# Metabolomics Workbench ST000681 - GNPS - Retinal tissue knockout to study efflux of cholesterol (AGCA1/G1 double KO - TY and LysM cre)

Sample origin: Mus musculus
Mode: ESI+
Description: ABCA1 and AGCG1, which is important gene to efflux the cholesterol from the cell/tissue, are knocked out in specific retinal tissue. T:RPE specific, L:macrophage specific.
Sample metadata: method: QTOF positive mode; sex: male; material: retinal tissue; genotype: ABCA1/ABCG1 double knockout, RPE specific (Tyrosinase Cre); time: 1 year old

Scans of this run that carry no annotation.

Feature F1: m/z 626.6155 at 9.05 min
strong (>30%): 623.5034 626.6069
medium (5-30%): 623.6116
weak (<5%): 295.2214 327.2490 337.2772 338.3346 339.3415 606.6119 606.6517 609.4987 609.5919 623.3519

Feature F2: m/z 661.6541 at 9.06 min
strong (>30%): 626.6117
medium (5-30%): 623.5026 623.6244 626.5227 661.6520
weak (<5%): 346.3371 360.3539

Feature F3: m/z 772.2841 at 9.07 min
strong (>30%): 626.6132 666.6058
medium (5-30%): 551.5049 623.5004 661.5709 661.6499
weak (<5%): 346.3418 360.3529 369.3481 626.5202 648.6590 649.6243 649.6661 661.4108 666.3927 666.4501 666.5161 772.2755

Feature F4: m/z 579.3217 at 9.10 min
strong (>30%): 301.1407

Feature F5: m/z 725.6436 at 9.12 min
strong (>30%): 684.6161 725.6497
medium (5-30%): 59.0628 383.3157 411.3481 439.3778 467.4108 523.4723 551.5053 579.5372
weak (<5%): 301.1406 335.1237 495.4411 607.5642 684.5018

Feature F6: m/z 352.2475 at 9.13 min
strong (>30%): 74.0976 324.3257
medium (5-30%): 59.0629 231.1591 261.1270 279.1704 289.2016 307.2138 324.1971 324.2367 352.2472
weak (<5%): 87.0447 149.0208 173.1160 241.1236 271.1855 307.1788 324.2165

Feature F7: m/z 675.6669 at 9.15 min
strong (>30%): 360.3506 640.6274 642.2957 642.4747
medium (5-30%): 638.5914 641.6904 641.9225 642.0869 642.6668 642.8824 658.6384 675.6650
weak (<5%): 281.2833 642.1227

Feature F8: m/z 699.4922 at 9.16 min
strong (>30%): 696.5970
medium (5-30%): 680.6185 699.4918
weak (<5%): 579.5360 581.5419 601.5176

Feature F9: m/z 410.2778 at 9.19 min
strong (>30%): 132.1361 149.0223 150.0258 151.0290 393.2908
medium (5-30%): 167.0320 168.0366 169.0377 207.0915 280.1636 281.1691 309.2336
weak (<5%): 87.0437 101.0581 131.0774 192.0877 262.1434 393.2003

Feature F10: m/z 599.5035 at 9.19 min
strong (>30%): 149.0226 150.0263 151.0303 169.0473 281.1651 393.2776 393.2950 409.2815 410.2807 426.2914 426.3147
medium (5-30%): 168.0386 275.1891 313.2785 393.2166 410.2501 426.2566 426.3353

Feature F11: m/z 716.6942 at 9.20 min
strong (>30%): 681.6260 716.6931
medium (5-30%): 59.0627 413.2675
weak (<5%): 301.1425

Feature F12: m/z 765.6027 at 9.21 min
strong (>30%): 681.6255 716.6916 765.5945
medium (5-30%): 413.2626 580.5368 624.5109 680.6207
weak (<5%): 683.6384

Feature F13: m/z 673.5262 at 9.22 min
strong (>30%): 664.6494
medium (5-30%): 638.6168 644.6392
weak (<5%): 358.3390 664.4545

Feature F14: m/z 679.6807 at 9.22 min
strong (>30%): 643.6409 644.6437
medium (5-30%): 361.3564 362.3596 363.3622 641.6300 642.6332
weak (<5%): 360.3514 661.6666 664.6484

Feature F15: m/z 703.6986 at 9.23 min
strong (>30%): 679.6185
medium (5-30%): 643.6379 644.6413
weak (<5%): 703.6982

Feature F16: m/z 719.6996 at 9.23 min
strong (>30%): 679.6169
medium (5-30%): 643.6388 644.6431 703.6998 719.6985
weak (<5%): 642.6423 703.5673 703.5953

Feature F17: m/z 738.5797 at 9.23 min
strong (>30%): 679.6168
medium (5-30%): 643.6336 644.6383 680.6198 703.7049 719.6986 731.6111 731.7067 738.5831
weak (<5%): 184.0709 642.6313 703.5771 703.6658 731.7600

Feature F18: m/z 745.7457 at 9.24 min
strong (>30%): 88.1127 679.6137 738.5840
medium (5-30%): 623.5090 643.6449 644.6478 680.6255 703.7023 719.7042 731.7322 745.7430
weak (<5%): 641.6241 642.6356 684.6384 703.5624 719.5709 731.6143 731.6866

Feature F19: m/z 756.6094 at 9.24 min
strong (>30%): 756.6074
medium (5-30%): 355.2497 679.6147 680.6269 696.5876 738.5836 745.7411
weak (<5%): 337.2403 373.2631 643.6594 644.6478 703.7043 719.6912 731.6171 731.7157 745.6091 745.6710 745.7094

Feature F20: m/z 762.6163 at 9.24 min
strong (>30%): 680.6223 756.6105 762.6135
medium (5-30%): 184.0737 355.2507 679.6164 696.5846 702.6037 738.5830 745.7316
weak (<5%): 343.2592 373.2617 644.6438 756.5394

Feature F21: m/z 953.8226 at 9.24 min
strong (>30%): 640.6301 680.6226 756.6068 762.6154
medium (5-30%): 184.0724 205.0855 279.1593 675.6630 679.6162 696.5879 702.6075
weak (<5%): 149.0233 355.2499 360.3523

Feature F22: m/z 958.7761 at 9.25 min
strong (>30%): 680.6219 958.7748
medium (5-30%): 279.1594 301.1414 640.6304 675.6688 756.5980 762.6104
weak (<5%): 205.0860 696.5924 953.7797

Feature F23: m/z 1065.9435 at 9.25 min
strong (>30%): 680.6230 958.7791
medium (5-30%): 301.1418 391.2844 640.6302 675.6702 762.6156 1065.9448
weak (<5%): 149.0232 279.1598 756.6169

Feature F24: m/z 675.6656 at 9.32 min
strong (>30%): 640.6296
medium (5-30%): 360.3527 675.6676

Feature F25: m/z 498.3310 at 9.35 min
strong (>30%): 352.2397 352.3560 498.3299
medium (5-30%): 203.1299
weak (<5%): 87.0428 115.0737 175.1263 191.1276 211.0963 231.1650 317.2149 351.2502 352.1880 352.2091 352.2709 352.2982 463.3968 481.3049

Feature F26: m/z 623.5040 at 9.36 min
strong (>30%): 352.3569 498.3354 623.5079
medium (5-30%): 175.1338 352.1992 352.2411 352.2643 481.3433 498.2721 498.2913 498.3813 498.4235 606.6130
weak (<5%): 59.0627 88.1100 131.0812 352.2894 606.6322

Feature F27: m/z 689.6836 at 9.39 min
strong (>30%): 654.6436
medium (5-30%): 360.3540 374.3643 689.6797
weak (<5%): 671.6616

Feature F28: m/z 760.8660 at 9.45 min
strong (>30%): 184.0731 712.6447 760.8644
medium (5-30%): 411.3466 439.3805 467.4096 495.4445 523.4691 551.5044 591.4454 591.6072
weak (<5%): 197.0803 380.2778 533.3477 579.5439 591.4996 591.5570 712.5370

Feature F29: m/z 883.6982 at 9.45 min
strong (>30%): 760.5867 760.8632
medium (5-30%): 88.1127 184.0728 439.3793 495.4424 712.6533 761.5956 796.6439
weak (<5%): 89.0714 89.1166 467.4100 591.4410 760.7047

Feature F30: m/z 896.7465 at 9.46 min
strong (>30%): 760.5889 883.7307
medium (5-30%): 712.6525 760.8654 896.7566
weak (<5%): 102.1281 761.5991 796.6288 796.6567

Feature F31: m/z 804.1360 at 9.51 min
strong (>30%): 413.2654 414.2677 603.5340 750.5590
medium (5-30%): 750.7451 804.1445
weak (<5%): 499.6883 500.6883 603.4405 611.8817 715.6505 744.4625 750.7095

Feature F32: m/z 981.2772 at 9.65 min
strong (>30%): 603.5340 981.2802
medium (5-30%): 429.0866 430.0898 922.3139 922.7137
weak (<5%): 59.0630 239.0942 295.1022 299.0610 300.0614 355.0688 356.0695 359.0268 503.1070 504.1085 922.1664 964.2515

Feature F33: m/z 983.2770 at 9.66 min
strong (>30%): 981.2805 983.2783
medium (5-30%): 299.0620 429.0886 430.0935 504.1044 603.5366 981.7726
weak (<5%): 239.0931 300.0588 355.0713 356.0709 359.0283 503.1068 922.3139

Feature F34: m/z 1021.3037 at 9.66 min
strong (>30%): 981.2758 983.2825 1021.3066
medium (5-30%): 603.5359 981.7702 983.7808
weak (<5%): 59.0624 299.0623 300.0666 355.0738 429.0912 430.0907 503.1084 504.1100 505.1099 981.6252 983.7200

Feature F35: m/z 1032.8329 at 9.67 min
strong (>30%): 1021.7313 1032.8405
medium (5-30%): 184.0730 981.2848 983.2857 1021.3072
weak (<5%): 981.7731 983.7900

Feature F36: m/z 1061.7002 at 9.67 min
strong (>30%): 1032.8406
medium (5-30%): 1021.3112 1021.7300 1061.7010
weak (<5%): 184.0728 981.2853 983.2833

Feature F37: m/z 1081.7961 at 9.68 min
strong (>30%): 1032.8357 1061.6945
medium (5-30%): 1021.3076 1021.7335 1061.8727
weak (<5%): 981.2955

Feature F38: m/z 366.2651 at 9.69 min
strong (>30%): 88.1129
medium (5-30%): 301.1418 366.2640
weak (<5%): 352.3575

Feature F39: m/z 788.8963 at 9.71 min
strong (>30%): 788.8942
medium (5-30%): 579.5354 694.5389
weak (<5%): 184.0725 413.2673 691.4213 786.3750

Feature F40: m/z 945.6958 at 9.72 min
strong (>30%): 788.8937
medium (5-30%): 595.4755 788.6120 940.7408 945.7038

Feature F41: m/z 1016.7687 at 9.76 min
strong (>30%): 966.7542 971.7155
medium (5-30%): 621.4938 1016.7626
weak (<5%): 623.4988 840.7170 864.5591

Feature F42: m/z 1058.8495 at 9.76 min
strong (>30%): 1058.8557
medium (5-30%): 184.0727 966.7589 971.7153 1016.7709
weak (<5%): 621.4867 671.5034 695.5045 840.6310 840.7094 864.5639 1016.9563

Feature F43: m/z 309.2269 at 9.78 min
strong (>30%): 149.0243 251.1842
medium (5-30%): 59.0509 121.0274 149.0616 167.0549 175.1295 177.0496 205.1139 209.0752 233.1164 251.0461 251.0913 251.1200 251.1407 251.1625 309.2235
weak (<5%): 59.0614

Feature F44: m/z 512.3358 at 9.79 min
strong (>30%): 395.2639 412.2929
medium (5-30%): 133.0854 175.1306 233.1721 251.1757 256.2626 283.2593 309.1383 309.2258 327.1988 327.2191 367.2775 371.1522 412.1413 412.2453 412.2678 412.3741

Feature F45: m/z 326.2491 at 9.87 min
strong (>30%): 303.1469 309.2259
medium (5-30%): 59.0514 88.1126 175.1317 285.1667 326.2479
weak (<5%): 57.0368 117.0919 173.0424 193.1423 199.0287 213.1092 233.1744 251.1902 265.9676 303.3094 320.9881

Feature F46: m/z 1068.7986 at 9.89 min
strong (>30%): 863.6907 880.7144
medium (5-30%): 197.0799
weak (<5%): 237.1140 723.5320 845.6834 880.4996 1009.6745

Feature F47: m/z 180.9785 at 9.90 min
strong (>30%): 56.9662 98.9743 116.9835 139.9999
medium (5-30%): 64.9265 71.9546 79.0561 116.9957 117.0562 121.0274 123.0474 123.0765 123.0881 135.0009 135.0460 139.9221 140.9960 158.0099

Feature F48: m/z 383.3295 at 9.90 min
strong (>30%): 301.1404 366.2626 383.3260
medium (5-30%): 279.0922 352.3582
weak (<5%): 102.1269 219.0552 352.2382 365.1033 366.2066

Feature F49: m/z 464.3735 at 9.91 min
strong (>30%): 301.1410 366.2661 383.3294
medium (5-30%): 74.0969 352.2444 352.3591
weak (<5%): 279.0883 366.1902 383.1490 383.2488 383.2931

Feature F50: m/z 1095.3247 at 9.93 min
strong (>30%): 973.7294 1054.2987
medium (5-30%): 1095.3262
weak (<5%): 355.0700

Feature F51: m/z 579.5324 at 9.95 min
strong (>30%): 301.1410 579.5343

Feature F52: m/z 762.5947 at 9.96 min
strong (>30%): 301.1414 579.5353 762.6013
medium (5-30%): 184.0727 579.2914

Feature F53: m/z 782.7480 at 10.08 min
strong (>30%): 509.4548 523.4722 537.4871
medium (5-30%): 184.0715 495.4387 551.5044 565.5197
weak (<5%): 599.4998 723.5062

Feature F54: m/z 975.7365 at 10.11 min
strong (>30%): 975.7455
medium (5-30%): 549.4882 575.5042 846.7542 894.7549
weak (<5%): 547.4740 573.4886 601.5178 676.5643 825.7041 829.7273 847.6729 877.7216 891.2405 891.2746 894.8967 940.8104 958.8063

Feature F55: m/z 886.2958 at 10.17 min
strong (>30%): 581.8365 886.2968
medium (5-30%): 613.8926
weak (<5%): 580.8297 582.8378 612.8823 614.8933

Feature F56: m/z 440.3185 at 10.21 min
strong (>30%): 149.0234
medium (5-30%): 71.0900 87.0452 173.0403 181.9822 182.1660 198.9934 205.0083 205.1441 206.9929 262.9825 285.1614 303.1757 328.0734 344.9904 345.1856
weak (<5%): 328.2012 345.2001

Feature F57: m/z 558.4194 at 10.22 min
strong (>30%): 149.0241 198.9921 345.1845 440.2763 440.3237 558.4120
medium (5-30%): 59.0546 175.1402 191.0713 205.0165 205.9839 231.1616 262.9839 303.1713 328.0871 344.9967 440.3581 541.3997

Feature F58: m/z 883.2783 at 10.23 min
strong (>30%): 872.7714 877.7270
medium (5-30%): 523.4742 551.4964 575.5062 577.5227 599.5044 796.7511 834.6082 834.7562 855.7408 883.2822
weak (<5%): 563.5126 573.5003 601.5239 796.7186 808.7360 877.8453

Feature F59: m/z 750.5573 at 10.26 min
strong (>30%): 366.2647 750.5568
medium (5-30%): 88.1123 279.0923 733.7415
weak (<5%): 219.0504 366.3759 609.5269

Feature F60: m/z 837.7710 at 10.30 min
strong (>30%): 549.4892 551.5046 822.7567
medium (5-30%): 523.4717 577.5156 801.6909 837.7656
weak (<5%): 652.5334

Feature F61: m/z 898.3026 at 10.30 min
strong (>30%): 549.4872 551.5031 577.5189 625.5180 822.7565 881.7605 898.3029
medium (5-30%): 287.2368 313.2675 523.4665 593.8403 594.8437 595.8529 599.5029 652.5426 801.6943 837.5412 837.7627

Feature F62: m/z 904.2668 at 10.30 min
strong (>30%): 898.7887
medium (5-30%): 551.5023 577.5197 599.5075 625.5220 822.7561 881.7608 898.3024
weak (<5%): 313.2698 549.4832 598.8685 599.8724 615.8968

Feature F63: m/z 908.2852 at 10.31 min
strong (>30%): 898.7819 904.3009 904.7456 908.2852
medium (5-30%): 625.5170
weak (<5%): 551.5025 577.5197 598.8675 599.8718 614.8929 615.8976 881.7584 898.3005 903.7409

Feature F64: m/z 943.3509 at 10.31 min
strong (>30%): 904.7411 908.2844
medium (5-30%): 898.7852 943.3556
weak (<5%): 904.2689 904.3211 908.5493

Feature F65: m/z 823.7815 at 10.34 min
strong (>30%): 549.4863 550.4898 551.5001 552.5058
medium (5-30%): 523.4717 524.4741 577.5165 578.5195
weak (<5%): 313.2724 522.4594

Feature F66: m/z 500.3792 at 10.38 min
strong (>30%): 59.0527 483.3404 483.3654 500.3801
medium (5-30%): 57.0357 59.0721 60.0480 87.0508 102.1275 175.1296 492.7441
weak (<5%): 74.1010

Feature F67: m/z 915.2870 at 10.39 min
strong (>30%): 610.8712 611.8772 612.8832 613.8901
medium (5-30%): 609.8668 614.8950 912.4156

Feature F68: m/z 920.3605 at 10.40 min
strong (>30%): 613.8903 614.8932 615.8958 920.3481
medium (5-30%): 611.8798 612.8860 616.9044
weak (<5%): 610.8735 917.4194

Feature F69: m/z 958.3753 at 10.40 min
strong (>30%): 958.3721
medium (5-30%): 59.0625 613.8934 614.8958 615.8989 920.2972
weak (<5%): 611.8771 612.8845 616.9031 955.3171

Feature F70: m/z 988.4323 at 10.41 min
strong (>30%): 988.4274
medium (5-30%): 88.1129 958.3756 985.4106
weak (<5%): 89.0713 612.8839 613.8939 985.2953

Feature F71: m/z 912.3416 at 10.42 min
strong (>30%): 607.8539 608.8606 609.8662 610.8735 611.8795 613.8927
medium (5-30%): 606.8475 612.8851
weak (<5%): 909.4100

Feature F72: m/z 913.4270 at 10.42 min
strong (>30%): 608.8604 609.8671 610.8727 611.8790 612.8853
medium (5-30%): 607.8556 613.8923
weak (<5%): 614.8936 910.4097

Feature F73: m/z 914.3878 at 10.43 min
strong (>30%): 609.8661 610.8724 611.8784 612.8848
medium (5-30%): 608.8613 613.8923
weak (<5%): 614.8937 911.4064

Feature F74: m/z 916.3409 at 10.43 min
strong (>30%): 611.8787 612.8846 613.8907 916.3400
medium (5-30%): 609.8699 610.8754 614.8958 914.3324
weak (<5%): 913.4165
